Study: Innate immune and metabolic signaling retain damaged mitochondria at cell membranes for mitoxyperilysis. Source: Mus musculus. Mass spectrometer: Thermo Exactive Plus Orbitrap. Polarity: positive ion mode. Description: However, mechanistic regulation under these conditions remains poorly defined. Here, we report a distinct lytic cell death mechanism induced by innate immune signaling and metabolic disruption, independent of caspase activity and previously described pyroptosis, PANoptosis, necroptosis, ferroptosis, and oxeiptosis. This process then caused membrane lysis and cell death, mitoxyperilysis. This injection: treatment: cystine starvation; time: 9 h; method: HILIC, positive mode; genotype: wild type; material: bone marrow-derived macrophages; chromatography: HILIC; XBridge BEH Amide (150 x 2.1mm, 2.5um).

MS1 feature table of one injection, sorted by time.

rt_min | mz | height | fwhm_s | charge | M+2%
19.85 | 268.1375 | 4.6e5 | 12 | - | -
19.85 | 290.1192 | 4.4e5 | 14 | - | -
19.85 | 606.1203 | 3.8e5 | 9 | - | -
19.85 | 347.1405 | 3.3e5 | 12 | - | -
19.85 | 325.1584 | 3.2e5 | 12 | - | -
19.85 | 524.1175 | 3.0e5 | 14 | - | -
19.85 | 610.1933 | 2.7e5 | 16 | - | -
19.85 | 493.0403 | 2.7e5 | 9 | - | -
19.85 | 528.1918 | 2.1e5 | 19 | - | -
19.89 | 256.1262 | 2.7e6 | 14 | 1 | -
19.89 | 278.1080 | 1.3e6 | 14 | - | -
19.89 | 427.0942 | 1.3e6 | 14 | 1 | -
19.89 | 360.1109 | 1.0e6 | 14 | 1 | -
19.89 | 303.1767 | 9.8e5 | 12 | - | -
19.89 | 449.0763 | 9.4e5 | 14 | - | -
19.89 | 483.0142 | 8.3e5 | 14 | - | -
19.89 | 504.9963 | 6.0e5 | 16 | - | -
19.89 | 471.0583 | 3.8e5 | 9 | - | -
19.89 | 485.0098 | 3.4e5 | 14 | - | -
19.89 | 526.9782 | 3.4e5 | 12 | - | -
19.89 | 506.9917 | 3.1e5 | 12 | - | -
19.89 | 372.1221 | 3.0e5 | 12 | - | -
19.96 | 304.1607 | 1.5e6 | 12 | 1 | -
19.96 | 474.0456 | 1.2e6 | 19 | 1 | -
19.96 | 638.0507 | 4.4e5 | 16 | - | -
19.96 | 326.1426 | 3.4e5 | 12 | - | -
20.00 | 392.0423 | 1.9e6 | 19 | 1 | -
20.00 | 168.9636 | 1.7e6 | 21 | - | -
20.00 | 556.0482 | 7.7e5 | 16 | 1 | -
20.04 | 504.1794 | 1.4e6 | 12 | 1 | -
20.04 | 482.1974 | 1.2e6 | 16 | 1 | -
20.04 | 526.1615 | 4.3e5 | 14 | - | -
20.04 | 416.2243 | 3.0e5 | 12 | - | -
20.04 | 460.1883 | 2.9e5 | 12 | - | -
20.04 | 438.2063 | 2.7e5 | 12 | - | -
20.04 | 725.7301 | 2.2e5 | 9 | - | -
20.08 | 196.9506 | 2.5e6 | 72 | - | -
20.08 | 297.1525 | 2.4e6 | 12 | 1 | -
20.08 | 319.1343 | 1.6e6 | 12 | 1 | -
20.08 | 401.1373 | 1.5e6 | 9 | - | -
20.08 | 128.9534 | 1.4e6 | 12 | - | -
20.08 | 483.1407 | 5.7e5 | 9 | - | -
20.08 | 293.9988 | 4.6e5 | 86 | - | -
20.08 | 288.0575 | 3.6e5 | 21 | - | -
20.08 | 258.1442 | 3.3e5 | 12 | - | -
20.08 | 565.1431 | 2.9e5 | 9 | - | -
20.08 | 285.9951 | 2.6e5 | 19 | - | -
20.08 | 400.1440 | 2.4e5 | 9 | - | -
20.08 | 264.0132 | 2.3e5 | 21 | - | -
20.12 | 140.0681 | 1.2e6 | 142 | - | -
20.12 | 717.7025 | 6.8e5 | 9 | 3 | -
20.12 | 298.1365 | 3.7e5 | 14 | - | -
20.12 | 665.6908 | 3.6e5 | 12 | 3 | -
20.12 | 282.9489 | 2.4e5 | 35 | - | -
20.12 | 326.0132 | 2.4e5 | 26 | - | -
20.12 | 707.0334 | 2.3e5 | 7 | - | -
20.16 | 280.9535 | 5.8e5 | 40 | - | -
20.16 | 359.2028 | 4.9e5 | 17 | - | -
20.16 | 362.9561 | 3.9e5 | 37 | - | -
20.16 | 699.3720 | 3.8e5 | 9 | 3 | -
20.16 | 401.9977 | 2.4e5 | 26 | - | -
20.16 | 381.1846 | 2.4e5 | 12 | - | -
20.20 | 270.1417 | 5.3e5 | 19 | - | -
20.20 | 290.1451 | 4.2e5 | 14 | - | -
20.20 | 262.1392 | 4.1e5 | 31 | - | -
20.20 | 210.9928 | 3.2e5 | 66 | - | -
20.20 | 292.1235 | 2.7e5 | 12 | - | -
20.24 | 306.1141 | 2.6e5 | 10 | - | -
20.28 | 748.2949 | 2.6e6 | 9 | 1 | -
20.28 | 248.1599 | 2.2e6 | 21 | 1 | -
20.28 | 284.1322 | 2.0e6 | 9 | 1 | -
20.28 | 482.2327 | 1.5e6 | 9 | 1 | -
20.28 | 207.0584 | 1.1e6 | 52 | 1 | -
20.28 | 254.1218 | 4.3e5 | 9 | - | -
20.28 | 325.1585 | 3.1e5 | 9 | - | -
20.28 | 319.9947 | 2.9e5 | 45 | - | -
20.28 | 262.1133 | 2.4e5 | 9 | - | -
20.28 | 229.0498 | 2.4e5 | 71 | - | -
20.28 | 113.9636 | 2.3e5 | 106 | - | -
20.28 | 236.9717 | 2.1e5 | 92 | - | -
20.32 | 303.1767 | 2.4e6 | 12 | 1 | -
20.32 | 240.1314 | 2.3e6 | 12 | 1 | -
20.32 | 153.9788 | 1.2e6 | 79 | - | -
20.32 | 146.9817 | 8.6e5 | 50 | - | -
20.32 | 111.9843 | 6.4e5 | 74 | - | -
20.32 | 132.9582 | 6.1e5 | 86 | - | -
20.32 | 178.0586 | 5.6e5 | 155 | - | -
20.32 | 114.9474 | 4.7e5 | 72 | - | -
20.32 | 195.0053 | 4.4e5 | 69 | - | -
20.32 | 156.9747 | 3.8e5 | 88 | - | -
20.32 | 131.9297 | 2.7e5 | 38 | - | -
20.32 | 263.1476 | 2.6e5 | 14 | - | -
20.32 | 171.9893 | 2.4e5 | 67 | - | -
20.32 | 359.1235 | 2.3e5 | 82 | - | -
20.36 | 200.9964 | 5.0e5 | 239 | - | -
20.36 | 201.1232 | 4.6e5 | 17 | - | -
20.36 | 186.0774 | 4.5e5 | 17 | - | -
20.36 | 124.0869 | 4.4e5 | 9 | - | -
20.36 | 85.0760 | 4.1e5 | 9 | - | -
20.36 | 129.1021 | 3.9e5 | 14 | - | -
20.36 | 193.9299 | 3.0e5 | 74 | - | -
20.36 | 172.9562 | 2.6e5 | 31 | - | -
20.40 | 215.0111 | 7.5e5 | 72 | - | -
20.40 | 298.0129 | 6.8e5 | 38 | - | -
20.40 | 196.0037 | 5.1e5 | 89 | - | -
20.40 | 205.1180 | 4.7e5 | 17 | - | -
20.40 | 120.1018 | 4.3e5 | 21 | - | -
20.40 | 432.2265 | 3.5e5 | 19 | - | -
20.40 | 139.9878 | 3.1e5 | 36 | - | -
20.40 | 153.0108 | 2.2e5 | 62 | - | -
20.44 | 276.1546 | 2.8e6 | 26 | 1 | -
20.44 | 532.1867 | 1.3e6 | 10 | - | -
20.44 | 262.1753 | 1.2e6 | 14 | 1 | -
20.44 | 298.1364 | 7.5e5 | 24 | 1 | -
20.44 | 102.0913 | 3.5e5 | 31 | - | -
20.44 | 554.1676 | 3.1e5 | 10 | - | -
20.44 | 301.1861 | 2.7e5 | 14 | - | -
20.48 | 260.1710 | 2.6e6 | 19 | 1 | -
20.48 | 572.6757 | 1.0e6 | 14 | 3 | -
20.48 | 271.1519 | 5.8e5 | 10 | - | -
20.48 | 138.0549 | 4.8e5 | 14 | - | -
20.48 | 541.2976 | 4.5e5 | 10 | - | -
20.48 | 858.5080 | 4.3e5 | 14 | 2 | -
20.48 | 222.0968 | 3.3e5 | 12 | - | -
20.48 | 108.0555 | 2.2e5 | 36 | - | -
20.52 | 708.2531 | 2.3e6 | 14 | 1 | 7
20.52 | 140.0018 | 2.3e6 | 14 | 1 | -
20.52 | 98.9752 | 1.1e6 | 14 | - | -
20.52 | 158.0124 | 8.8e5 | 14 | - | -
20.52 | 181.0283 | 6.4e5 | 14 | - | -
20.52 | 186.0775 | 4.9e5 | 31 | - | -
20.52 | 204.0864 | 4.8e5 | 17 | - | -
20.52 | 546.2024 | 4.8e5 | 10 | - | -
20.52 | 180.9783 | 4.3e5 | 14 | - | -
20.52 | 547.2830 | 3.9e5 | 14 | 1 | -
20.52 | 136.0617 | 3.7e5 | 491 | - | -
20.52 | 384.1489 | 2.7e5 | 14 | - | -
20.52 | 261.0873 | 2.5e5 | 96 | - | -
20.52 | 262.9808 | 2.4e5 | 17 | - | -
20.56 | 658.3393 | 1.3e6 | 10 | 3 | -
20.56 | 367.1382 | 6.4e5 | 31 | 1 | -
20.56 | 274.0123 | 4.0e5 | 108 | - | -
20.56 | 185.0703 | 2.3e5 | 50 | - | -
20.60 | 272.0169 | 9.6e5 | 125 | - | -
20.60 | 268.1373 | 7.5e5 | 14 | - | -
20.60 | 511.6859 | 5.8e5 | 10 | - | -
20.60 | 247.1526 | 5.5e5 | 14 | - | -
20.60 | 446.2348 | 3.4e5 | 14 | - | -
20.60 | 429.2211 | 3.1e5 | 14 | - | -
20.60 | 124.9997 | 2.8e5 | 45 | - | -
20.60 | 164.1389 | 2.6e5 | 21 | - | -
20.60 | 222.0288 | 2.5e5 | 33 | - | -
20.68 | 272.1710 | 7.6e5 | 33 | 1 | -
20.68 | 428.2606 | 4.1e5 | 22 | 1 | -
20.68 | 364.0643 | 3.4e5 | 135 | - | -
20.68 | 372.2231 | 3.1e5 | 12 | - | -
20.72 | 142.1226 | 9.4e5 | 207 | - | -
20.72 | 297.1525 | 8.3e5 | 14 | 1 | -
20.72 | 348.0693 | 7.8e5 | 113 | - | -
20.72 | 256.1262 | 5.0e5 | 17 | - | -
20.72 | 428.0356 | 3.3e5 | 183 | - | -
20.72 | 132.0767 | 2.7e5 | 103 | - | -
20.75 | 375.2228 | 1.9e6 | 10 | - | -
20.75 | 88.0756 | 9.2e5 | 145 | - | -
20.75 | 290.1451 | 4.6e5 | 26 | - | -
20.75 | 226.1158 | 4.3e5 | 17 | - | -
20.75 | 188.1153 | 3.9e5 | 10 | - | -
20.79 | 345.0771 | 9.6e5 | 77 | 1 | -
20.79 | 187.1075 | 3.1e5 | 14 | - | -
20.79 | 115.1229 | 2.8e5 | 19 | - | -
20.83 | 484.2758 | 1.0e6 | 10 | 1 | -
20.83 | 129.1021 | 7.2e5 | 22 | - | -
20.83 | 242.6414 | 5.2e5 | 10 | - | -
20.83 | 84.0807 | 3.5e5 | 26 | - | -
20.83 | 517.6389 | 3.1e5 | 10 | - | -
20.83 | 495.7681 | 2.2e5 | 22 | 2 | -
20.87 | 200.1392 | 7.4e5 | 17 | - | -
20.87 | 147.1127 | 5.5e5 | 19 | - | -
20.87 | 219.1469 | 3.7e5 | 17 | - | -
20.87 | 566.9209 | 2.8e5 | 46 | 1 | -
20.87 | 425.2059 | 2.7e5 | 10 | - | -
20.91 | 525.8948 | 2.5e5 | 41 | - | -
20.95 | 170.1286 | 2.8e5 | 188 | - | -
20.99 | 454.2022 | 3.3e6 | 12 | 1 | -
20.99 | 60.0446 | 2.0e6 | 143 | - | -
20.99 | 476.1842 | 8.8e5 | 12 | - | -
20.99 | 346.2074 | 7.5e5 | 12 | - | -
20.99 | 244.1650 | 7.3e5 | 39 | 1 | -
20.99 | 283.1369 | 5.2e5 | 14 | - | -
20.99 | 796.9039 | 4.1e5 | 14 | 2 | -
21.12 | 440.1866 | 8.1e5 | 12 | 1 | -
21.12 | 871.7801 | 2.7e5 | 10 | 3 | -
21.16 | 829.4298 | 3.4e5 | 10 | 3 | -
21.16 | 124.0869 | 2.8e5 | 10 | - | -
21.36 | 315.2017 | 8.1e5 | 15 | 1 | -
21.36 | 312.1770 | 7.1e5 | 27 | 1 | -
21.36 | 792.0740 | 5.2e5 | 10 | - | -
21.36 | 791.9065 | 4.6e5 | 10 | 3 | -
21.36 | 239.1055 | 3.7e5 | 111 | - | -
21.36 | 792.4078 | 3.4e5 | 10 | - | -
21.36 | 795.7377 | 2.5e5 | 10 | - | -
21.40 | 110.0712 | 9.6e5 | 89 | - | -
21.40 | 453.2182 | 2.2e5 | 7 | - | -
21.44 | 308.6307 | 1.7e6 | 10 | 2 | -
21.44 | 616.2538 | 1.5e6 | 10 | 1 | -
21.44 | 892.2872 | 1.4e6 | 12 | 1 | -
21.44 | 870.3048 | 9.1e5 | 12 | 1 | 13
21.44 | 204.0864 | 5.6e5 | 15 | - | -
21.44 | 708.2531 | 3.8e5 | 10 | - | -
21.44 | 638.2359 | 2.9e5 | 10 | - | -
21.44 | 222.0968 | 2.5e5 | 12 | - | -
21.48 | 307.1491 | 3.2e5 | 14 | - | -
21.48 | 170.0923 | 3.1e5 | 104 | - | -
21.52 | 308.0902 | 4.3e5 | 118 | - | -
21.52 | 602.2394 | 3.1e5 | 10 | - | -
21.56 | 510.1933 | 2.7e5 | 19 | 2 | -
21.64 | 284.1709 | 7.4e5 | 19 | 1 | -
21.64 | 186.1235 | 6.2e5 | 14 | - | -
21.64 | 366.1384 | 5.3e5 | 39 | 1 | -
21.64 | 147.1127 | 3.3e5 | 19 | - | -
21.64 | 205.1310 | 3.0e5 | 14 | - | -
21.64 | 187.1075 | 2.6e5 | 17 | - | -
21.68 | 226.1158 | 1.8e6 | 17 | 1 | -
21.68 | 129.1021 | 5.9e5 | 14 | - | -
21.68 | 84.0807 | 2.6e5 | 19 | - | -
21.68 | 329.1921 | 2.2e5 | 17 | - | -
21.68 | 528.1915 | 2.1e5 | 34 | 1 | -
21.76 | 382.1809 | 1.2e6 | 10 | 1 | -
21.80 | 301.1862 | 1.1e6 | 15 | 1 | -
21.80 | 129.1385 | 9.0e5 | 19 | 1 | -
21.84 | 418.1979 | 6.7e5 | 10 | 2 | -
21.88 | 138.0549 | 4.3e5 | 12 | - | -
21.88 | 293.1700 | 3.0e5 | 10 | - | -
21.92 | 272.1711 | 1.6e6 | 12 | 1 | -
21.92 | 222.6553 | 2.5e5 | 22 | 2 | -
21.96 | 544.2346 | 9.1e5 | 7 | - | -
21.96 | 461.7141 | 8.8e5 | 10 | - | -
22.00 | 244.1650 | 3.0e6 | 12 | 1 | -
22.00 | 396.1967 | 8.7e5 | 7 | - | -
22.00 | 418.1787 | 3.6e5 | 7 | - | -
22.00 | 298.0960 | 3.0e5 | 24 | - | -
22.00 | 266.1468 | 2.6e5 | 12 | - | -
22.04 | 478.7847 | 7.0e5 | 10 | 2 | -
22.04 | 282.1781 | 4.2e5 | 12 | - | -
22.04 | 250.0928 | 4.1e5 | 46 | - | -
22.08 | 629.8026 | 4.0e5 | 10 | 2 | -
22.08 | 205.1544 | 2.3e5 | 34 | - | -
22.12 | 845.9617 | 3.5e5 | 10 | - | -
22.12 | 845.8612 | 2.8e5 | 10 | - | -
22.12 | 550.3324 | 2.2e5 | 19 | 2 | -
22.17 | 357.2485 | 8.0e5 | 12 | 1 | -
22.17 | 491.1840 | 7.8e5 | 10 | - | -
22.17 | 469.2019 | 6.6e5 | 10 | - | -
22.17 | 309.1647 | 6.0e5 | 27 | 1 | -
22.21 | 164.9298 | 4.1e5 | 24 | - | -
22.21 | 128.9534 | 3.1e5 | 22 | - | -
22.29 | 369.2484 | 6.1e5 | 12 | - | -
22.29 | 183.1102 | 4.8e5 | 12 | - | -
22.29 | 531.2879 | 3.7e5 | 12 | 2 | -
22.33 | 72.0807 | 1.1e6 | 17 | - | -
22.33 | 581.1757 | 5.9e5 | 10 | - | -
22.37 | 189.1344 | 2.2e6 | 19 | 1 | -
22.37 | 70.0651 | 7.3e5 | 7 | - | -
22.37 | 124.0868 | 4.8e5 | 9 | - | -
22.37 | 289.0526 | 3.1e5 | 21 | - | -
22.37 | 580.3179 | 2.7e5 | 9 | 2 | -
22.41 | 175.1433 | 1.3e6 | 19 | 1 | -
22.41 | 148.1096 | 3.0e5 | 19 | - | -
22.41 | 175.1792 | 2.6e5 | 26 | - | -
22.41 | 115.0865 | 2.3e5 | 31 | - | -
22.41 | 112.0868 | 2.3e5 | 29 | - | -
22.44 | 158.0923 | 3.2e6 | 24 | 1 | -
22.44 | 176.1158 | 3.1e6 | 26 | 1 | -
22.44 | 148.1160 | 2.8e6 | 19 | 1 | -
22.44 | 131.0895 | 2.2e6 | 19 | 1 | -
22.44 | 191.0764 | 1.8e6 | 21 | 1 | -
22.44 | 129.1021 | 1.6e6 | 19 | 1 | 9
22.44 | 116.0705 | 1.5e6 | 24 | 1 | -
22.44 | 133.0970 | 7.9e5 | 26 | - | -
22.44 | 175.0574 | 3.7e5 | 9 | - | -
22.44 | 164.1388 | 2.7e5 | 19 | - | -
22.44 | 263.0528 | 2.2e5 | 21 | - | -
22.48 | 130.0973 | 2.6e6 | 26 | 1 | -
22.48 | 146.1651 | 1.3e6 | 276 | 1 | -
22.48 | 349.2294 | 1.3e6 | 17 | 1 | -
22.48 | 157.1082 | 4.7e5 | 24 | - | -
22.48 | 371.2113 | 3.6e5 | 19 | - | -
22.52 | 179.0899 | 5.3e5 | 24 | - | -
22.52 | 219.0824 | 4.7e5 | 24 | - | -
22.52 | 289.9796 | 3.3e5 | 131 | - | -
22.52 | 175.1804 | 3.0e5 | 7 | - | -
22.52 | 635.3417 | 3.0e5 | 14 | 2 | -
22.52 | 113.1072 | 2.7e5 | 354 | - | -
22.52 | 444.0306 | 2.5e5 | 193 | - | -
22.56 | 309.1646 | 6.6e5 | 24 | - | -
22.56 | 127.0977 | 5.5e5 | 29 | - | -
22.56 | 317.0587 | 3.1e5 | 24 | - | -
22.56 | 527.3111 | 2.4e5 | 17 | 2 | -
22.60 | 476.2767 | 1.6e6 | 17 | 2 | -
22.60 | 367.1811 | 6.2e5 | 31 | 1 | -
22.64 | 400.6569 | 2.9e5 | 22 | - | -
22.72 | 513.2952 | 2.8e5 | 14 | 2 | -
22.72 | 316.1968 | 2.6e5 | 12 | - | -
22.76 | 163.1079 | 5.8e5 | 14 | - | -
22.76 | 369.1233 | 2.3e5 | 17 | - | -
22.80 | 197.0006 | 1.3e6 | 44 | 1 | -
22.80 | 153.9788 | 3.4e5 | 83 | - | -
22.80 | 525.8947 | 2.5e5 | 22 | 1 | -
22.80 | 215.0110 | 2.1e5 | 48 | - | -
22.84 | 173.9847 | 1.8e6 | 88 | 1 | -
22.88 | 298.1865 | 5.5e5 | 22 | 1 | -
22.88 | 509.1945 | 5.1e5 | 12 | - | -
22.92 | 206.1517 | 2.5e5 | 22 | - | -
23.13 | 128.9534 | 3.1e5 | 80 | - | -
23.21 | 142.9480 | 6.1e5 | 158 | - | -
23.41 | 111.0916 | 8.5e5 | 313 | - | -
23.41 | 275.2070 | 5.0e5 | 29 | 1 | -
23.41 | 98.0712 | 3.2e5 | 56 | - | -
23.53 | 124.0869 | 4.2e5 | 54 | - | -
23.53 | 126.1025 | 4.0e5 | 66 | - | -
23.53 | 303.2130 | 3.7e5 | 39 | - | -
23.53 | 128.1181 | 2.8e5 | 66 | - | -
23.62 | 85.0760 | 2.0e6 | 197 | - | -
23.66 | 166.1134 | 5.8e5 | 44 | 2 | -
23.82 | 87.0916 | 1.5e6 | 299 | - | -
23.82 | 101.0709 | 9.8e5 | 185 | - | -
23.82 | 119.0815 | 5.5e5 | 301 | - | -
23.82 | 83.0603 | 5.5e5 | 294 | - | -
23.82 | 103.0865 | 4.3e5 | 173 | - | -
23.90 | 132.9581 | 3.1e5 | 127 | - | -
23.94 | 154.9772 | 1.3e6 | 341 | - | -
24.14 | 88.0756 | 1.4e6 | 298 | - | -
24.14 | 75.0553 | 5.4e5 | 294 | - | -
24.22 | 172.9878 | 5.7e5 | 180 | - | -
24.22 | 131.9613 | 2.3e5 | 158 | - | -
24.47 | 145.0971 | 3.9e5 | 282 | - | -
25.04 | 208.9906 | 2.8e5 | 189 | - | -
25.40 | 86.0600 | 3.5e5 | 1165 | - | -
25.48 | 114.0661 | 2.6e5 | 676 | - | -
25.52 | 102.0549 | 1.5e6 | 903 | - | -
25.97 | 263.1456 | 3.4e5 | 53 | - | -
26.05 | 131.1178 | 8.2e5 | 296 | - | -
26.05 | 173.1171 | 2.5e5 | 1136 | - | -
26.13 | 343.6454 | 3.3e6 | 58 | - | -
26.13 | 685.2793 | 1.9e6 | 56 | 1 | 5
26.13 | 176.0916 | 3.9e5 | 65 | - | -
26.17 | 344.1416 | 4.3e5 | 56 | - | -
26.25 | 87.0440 | 1.4e6 | 1211 | - | -
26.25 | 157.0129 | 1.2e6 | 10 | - | -
26.25 | 109.1011 | 5.7e5 | 1131 | - | -
26.25 | 95.0855 | 5.0e5 | 1105 | - | -
26.25 | 85.1010 | 4.2e5 | 10 | - | -
26.25 | 71.0855 | 3.9e5 | 10 | - | -
26.25 | 81.0698 | 3.4e5 | 1105 | - | -
26.25 | 73.0284 | 2.4e5 | 255 | - | -
26.25 | 97.1011 | 2.3e5 | 66 | - | -
26.25 | 73.0648 | 2.2e5 | 1127 | - | -
26.81 | 187.1327 | 4.9e5 | 1168 | - | -
26.81 | 191.1276 | 2.1e5 | 683 | - | -
26.94 | 171.1011 | 2.3e5 | 87 | - | -
27.02 | 161.0240 | 2.9e5 | 187 | - | -
27.06 | 155.1066 | 4.3e5 | 1131 | - | -
27.06 | 285.2417 | 3.0e5 | 1206 | 1 | -
27.22 | 84.0443 | 4.1e5 | 301 | - | -
27.42 | 89.1072 | 5.9e5 | 73 | - | -
27.54 | 72.0808 | 2.2e6 | 73 | 1 | -
27.82 | 273.2206 | 2.7e5 | 1151 | - | -
27.98 | 185.0487 | 3.0e5 | 121 | - | -
28.02 | 143.0189 | 1.9e6 | 140 | 1 | -
28.02 | 125.0251 | 1.5e6 | 145 | - | -
28.02 | 163.0270 | 4.2e5 | 130 | - | -
28.02 | 179.0399 | 3.8e5 | 137 | - | -
28.02 | 71.0291 | 3.1e5 | 118 | - | -
28.02 | 166.0516 | 2.9e5 | 125 | - | -
28.02 | 242.0355 | 2.1e5 | 101 | - | -
28.06 | 203.0399 | 2.3e5 | 125 | - | -
28.14 | 243.0195 | 3.6e5 | 96 | - | -
28.14 | 302.0563 | 3.0e5 | 104 | - | -
28.22 | 161.0295 | 2.8e6 | 147 | 1 | -
28.22 | 165.0507 | 2.4e6 | 140 | - | -
28.22 | 143.0357 | 2.1e6 | 140 | - | -
28.22 | 201.0719 | 1.7e6 | 152 | - | -
28.22 | 183.0614 | 1.2e6 | 135 | - | -
28.22 | 202.0559 | 8.5e5 | 152 | 1 | -
28.22 | 266.0354 | 4.3e5 | 99 | - | -
28.22 | 167.0483 | 3.2e5 | 142 | - | -
28.22 | 261.0300 | 2.7e5 | 77 | 1 | -
28.22 | 82.0137 | 2.4e5 | 123 | - | -
28.27 | 119.0189 | 1.0e6 | 113 | - | -
28.27 | 284.0458 | 8.8e5 | 101 | 1 | 29
28.27 | 245.1229 | 7.9e5 | 142 | 1 | 17
28.27 | 161.0463 | 7.3e5 | 135 | - | -
28.27 | 82.5370 | 5.1e5 | 137 | - | -
28.27 | 103.0058 | 2.2e5 | 111 | - | -
28.31 | 101.0083 | 1.5e6 | 142 | - | -
28.47 | 82.9976 | 5.8e5 | 116 | 1 | -
28.51 | 145.0164 | 2.9e5 | 135 | - | -
28.55 | 203.0694 | 2.3e5 | 116 | - | -
29.07 | 263.1456 | 1.1e6 | 99 | - | -
29.23 | 88.0756 | 1.4e6 | 620 | - | -
